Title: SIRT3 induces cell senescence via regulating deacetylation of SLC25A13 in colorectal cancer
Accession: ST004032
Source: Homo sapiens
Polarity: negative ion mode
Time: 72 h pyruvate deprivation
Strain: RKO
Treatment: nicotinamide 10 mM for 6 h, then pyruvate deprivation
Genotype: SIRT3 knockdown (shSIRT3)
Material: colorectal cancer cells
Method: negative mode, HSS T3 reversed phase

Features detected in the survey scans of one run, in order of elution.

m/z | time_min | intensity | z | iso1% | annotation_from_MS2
274.886 | 0.94 | 1.8e7 | - | - |
194.945 | 0.94 | 1.3e7 | - | - |
134.941 | 0.94 | 1.1e7 | - | - |
332.844 | 0.94 | 1.1e7 | - | - |
259.021 | 0.94 | 9.7e6 | 1 | 7 |
336.886 | 0.94 | 9.0e6 | - | - |
334.841 | 0.94 | 7.3e6 | - | - |
166.973 | 0.94 | 7.1e6 | - | - |
394.844 | 0.94 | 6.6e6 | - | - |
176.934 | 0.94 | 6.2e6 | - | - |
390.803 | 0.94 | 6.1e6 | - | - |
276.883 | 0.94 | 5.6e6 | - | - |
250.859 | 0.94 | 4.6e6 | - | - |
229.011 | 0.94 | 4.2e6 | - | - |
283.077 | 0.94 | 3.9e6 | - | - |
452.803 | 0.94 | 3.6e6 | - | - |
450.758 | 0.94 | 3.2e6 | - | - |
252.904 | 0.94 | 3.1e6 | - | - |
448.761 | 0.94 | 2.5e6 | - | - |
454.800 | 0.94 | 2.5e6 | - | - |
228.964 | 0.94 | 2.4e6 | - | - |
289.032 | 0.94 | 2.4e6 | - | - |
171.005 | 0.95 | 1.1e7 | - | - |
314.904 | 0.95 | 5.8e6 | - | - |
198.916 | 0.95 | 4.2e6 | - | - |
82.952 | 0.95 | 3.3e6 | - | - |
136.916 | 0.95 | 3.1e6 | - | - |
316.980 | 0.95 | 3.1e6 | - | - |
304.043 | 0.95 | 2.6e6 | - | - |
308.097 | 0.96 | 5.4e7 | 1 | 13 |
185.021 | 0.96 | 2.7e7 | 1 | 6 |
366.056 | 0.96 | 7.5e6 | - | - |
250.092 | 0.96 | 6.6e6 | - | - |
428.056 | 0.96 | 4.6e6 | - | - |
344.074 | 0.96 | 4.2e6 | - | - |
406.074 | 0.96 | 3.7e6 | - | - |
424.014 | 0.96 | 3.0e6 | - | - |
368.053 | 0.96 | 2.9e6 | - | - |
105.017 | 0.98 | 2.5e7 | - | - |
176.055 | 0.98 | 2.2e7 | 1 | 6 |
190.070 | 0.98 | 1.1e7 | - | - |
445.051 | 0.98 | 1.0e7 | - | - |
211.000 | 0.98 | 7.3e6 | - | - |
278.087 | 0.98 | 6.5e6 | - | - |
158.044 | 0.98 | 6.4e6 | - | - |
168.989 | 0.98 | 6.3e6 | - | - |
318.058 | 0.98 | 5.0e6 | - | - |
149.044 | 0.98 | 4.0e6 | - | - |
213.016 | 0.98 | 3.7e6 | - | - |
726.030 | 0.99 | 1.6e7 | 1 | 25 |
686.012 | 0.99 | 1.0e7 | 1 | 22 |
88.039 | 0.99 | 9.5e6 | - | - |
633.124 | 0.99 | 8.9e6 | - | - |
748.012 | 0.99 | 8.5e6 | 1 | 15 |
166.037 | 0.99 | 7.1e6 | - | - |
380.986 | 0.99 | 5.4e6 | - | - |
630.058 | 0.99 | 2.9e6 | - | - |
655.106 | 0.99 | 2.6e6 | - | - |
168.034 | 0.99 | 2.6e6 | - | - |
133.012 | 1.01 | 1.2e8 | 1 | 4 |
132.944 | 1.01 | 1.7e7 | - | - |
115.002 | 1.01 | 7.2e6 | - | - |
124.999 | 1.02 | 6.1e7 | 1 | 2 |
199.036 | 1.02 | 1.4e7 | 1 | 5 |
182.958 | 1.02 | 1.2e7 | - | - |
244.958 | 1.02 | 5.2e6 | - | - |
160.976 | 1.02 | 4.8e6 | - | - |
222.976 | 1.02 | 4.5e6 | - | - |
184.955 | 1.02 | 4.0e6 | - | - |
285.841 | 1.02 | 3.2e6 | - | - |
302.917 | 1.02 | 2.9e6 | - | - |
287.838 | 1.02 | 2.8e6 | - | - |
240.917 | 1.02 | 2.7e6 | - | - |
190.971 | 1.02 | 2.7e6 | - | - |
252.972 | 1.02 | 2.5e6 | - | - |
160.840 | 1.03 | 1.4e7 | - | - |
92.926 | 1.05 | 5.5e7 | - | - |
94.923 | 1.05 | 3.7e7 | - | - |
150.885 | 1.05 | 6.5e6 | - | - |
272.841 | 1.05 | 5.1e6 | - | - |
336.886 | 1.05 | 4.6e6 | - | - |
132.944 | 1.06 | 2.0e7 | - | - |
274.886 | 1.06 | 8.9e6 | - | - |
134.941 | 1.06 | 7.2e6 | - | - |
270.844 | 1.06 | 5.5e6 | - | - |
332.844 | 1.06 | 5.3e6 | - | - |
80.973 | 1.06 | 2.9e6 | - | - |
276.883 | 1.06 | 2.7e6 | - | - |
160.840 | 1.08 | 1.5e7 | - | - |
162.837 | 1.08 | 1.4e7 | 1 | 3 |
314.904 | 1.08 | 3.7e6 | - | - |
96.968 | 1.09 | 8.8e7 | - | - |
184.984 | 1.09 | 1.7e7 | 1 | 4 |
206.966 | 1.09 | 2.8e6 | - | - |
304.943 | 1.11 | 2.5e6 | - | - |
426.034 | 1.14 | 3.1e6 | 1 | 16 |
195.809 | 1.15 | 6.4e7 | 1 | 2 |
201.800 | 1.15 | 9.3e6 | 1 | 3 |
193.814 | 1.15 | 3.9e6 | - | - |
197.806 | 1.17 | 8.1e7 | 1 | 3 |
124.999 | 1.20 | 9.2e6 | 1 | 4 |
78.957 | 1.24 | 2.1e7 | - | - |
128.033 | 1.24 | 2.7e6 | - | - |
133.012 | 1.28 | 8.2e6 | - | - |
89.023 | 1.31 | 1.8e7 | - | - |
128.033 | 1.31 | 3.4e6 | - | - |
160.840 | 1.34 | 1.0e7 | - | - |
133.012 | 1.36 | 1.5e7 | 1 | 5 |
150.040 | 1.36 | 2.5e6 | - | - |
207.835 | 1.36 | 2.5e6 | - | - |
96.968 | 1.37 | 2.4e7 | - | - |
205.838 | 1.37 | 2.6e6 | - | - |
322.043 | 1.40 | 8.0e6 | 1 | 9 |
338.987 | 1.40 | 7.2e6 | - | - |
146.044 | 1.40 | 5.2e6 | - | - |
128.033 | 1.40 | 3.2e6 | - | - |
160.840 | 1.42 | 1.2e7 | - | - |
112.984 | 1.45 | 1.1e8 | 1 | 2 |
162.837 | 1.45 | 1.1e7 | - | - |
90.026 | 1.45 | 4.8e6 | - | - |
146.044 | 1.48 | 7.9e6 | - | - |
89.023 | 1.49 | 1.6e8 | - | - |
146.981 | 1.51 | 7.3e6 | 1 | 4 |
213.888 | 1.51 | 4.6e6 | - | - |
215.885 | 1.51 | 2.9e6 | - | - |
92.926 | 1.52 | 3.5e6 | - | - |
111.018 | 1.54 | 1.3e7 | - | - |
162.837 | 1.55 | 1.2e7 | - | - |
96.958 | 1.55 | 2.7e6 | - | - |
162.837 | 1.62 | 1.1e7 | - | - |
87.007 | 1.63 | 5.2e6 | - | - |
201.036 | 1.65 | 1.1e7 | 1 | 8 |
199.036 | 1.65 | 8.7e6 | 1 | 6 |
96.958 | 1.65 | 3.2e6 | - | - |
89.023 | 1.66 | 3.4e8 | 1 | 0 |
134.045 | 1.66 | 2.3e7 | 1 | 5 |
157.010 | 1.66 | 4.9e6 | - | - |
170.022 | 1.66 | 3.8e6 | - | - |
231.966 | 1.66 | 3.5e6 | 1 | 6 |
90.026 | 1.68 | 1.0e7 | - | - |
151.044 | 1.69 | 4.9e6 | - | - |
240.072 | 1.71 | 1.2e7 | 1 | 9 |
191.018 | 1.71 | 2.7e6 | 1 | 5 |
89.023 | 1.72 | 2.8e8 | 1 | 0 |
186.017 | 1.72 | 1.5e7 | 1 | 5 |
150.040 | 1.74 | 1.1e8 | 1 | 5 |
90.026 | 1.74 | 7.2e6 | - | - |
133.014 | 1.74 | 5.8e6 | 1 | 7 |
96.958 | 1.74 | 3.2e6 | - | - |
207.999 | 1.74 | 3.2e6 | - | - |
218.028 | 1.76 | 2.9e6 | 1 | 8 |
196.046 | 1.77 | 3.0e6 | - | - | C6H6N5O3-
148.042 | 1.80 | 5.9e6 | 1 | 6 |
96.958 | 1.80 | 3.2e6 | - | - |
111.018 | 1.82 | 4.5e7 | 1 | 4 |
323.027 | 1.82 | 3.8e7 | 1 | 10 |
281.053 | 1.82 | 3.1e6 | 1 | 12 |
197.806 | 1.90 | 8.1e6 | - | - |
199.803 | 1.90 | 3.9e6 | - | - |
195.809 | 1.92 | 6.2e6 | - | - |
243.061 | 1.95 | 1.9e7 | 1 | 11 | Pseudouridine, C9H12N2O6 [M-H]-
89.023 | 2.00 | 4.1e7 | - | - |
338.065 | 2.06 | 4.2e6 | 1 | 13 |
306.075 | 2.08 | 1.5e8 | 1 | 11 |
328.057 | 2.08 | 1.3e7 | 1 | 12 |
613.158 | 2.08 | 4.8e6 | 1 | 25 |
635.140 | 2.08 | 3.0e6 | 1 | 25 |
135.029 | 2.13 | 2.9e6 | - | - |
96.968 | 2.14 | 5.8e6 | - | - |
162.837 | 2.14 | 5.1e6 | - | - |
197.806 | 2.19 | 1.0e7 | 1 | 2 |
195.809 | 2.19 | 8.0e6 | 1 | 3 |
205.838 | 2.21 | 2.5e6 | - | - |
87.007 | 2.24 | 4.6e6 | - | - |
135.029 | 2.26 | 8.1e7 | 1 | 7 |
89.023 | 2.26 | 3.5e7 | - | - |
346.054 | 2.29 | 1.1e7 | 1 | 12 |
78.957 | 2.34 | 2.6e6 | - | - |
135.029 | 2.36 | 1.5e8 | 1 | 6 |
191.018 | 2.40 | 2.8e6 | 1 | 7 |
135.029 | 2.45 | 1.8e8 | 1 | 5 |
203.017 | 2.47 | 3.3e6 | - | - |
89.023 | 2.48 | 3.5e7 | 1 | 3 |
96.968 | 2.48 | 4.8e6 | - | - |
135.029 | 2.53 | 2.2e8 | 1 | 5 |
288.876 | 2.53 | 4.8e6 | 1 | 7 |
628.053 | 2.57 | 5.6e6 | 1 | 21 |
88.986 | 2.58 | 1.6e7 | - | - |
196.021 | 2.58 | 3.6e6 | 1 | 7 |
128.033 | 2.60 | 8.9e7 | 1 | 6 |
264.073 | 2.60 | 1.3e7 | 1 | 11 |
135.029 | 2.62 | 2.5e8 | 1 | 5 |
92.023 | 2.62 | 5.7e6 | 1 | 6 |
136.026 | 2.62 | 3.6e6 | - | - |
279.059 | 2.62 | 3.3e6 | 1 | 11 |
185.992 | 2.62 | 2.6e6 | - | - |
171.006 | 2.63 | 5.5e6 | 1 | 7 |
160.060 | 2.63 | 3.3e6 | - | - |
89.023 | 2.66 | 2.9e7 | - | - |
87.007 | 2.66 | 4.6e6 | - | - |
